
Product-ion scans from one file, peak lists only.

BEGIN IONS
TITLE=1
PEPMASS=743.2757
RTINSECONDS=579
145.0658 47
167.0701 26
173.0596 78
190.0610 45
205.0853 100
217.0866 72
235.0993 24
265.1083 47
330.1106 26
383.1502 35
401.1586 60
419.1698 24
634.1344 21
635.1385 20
END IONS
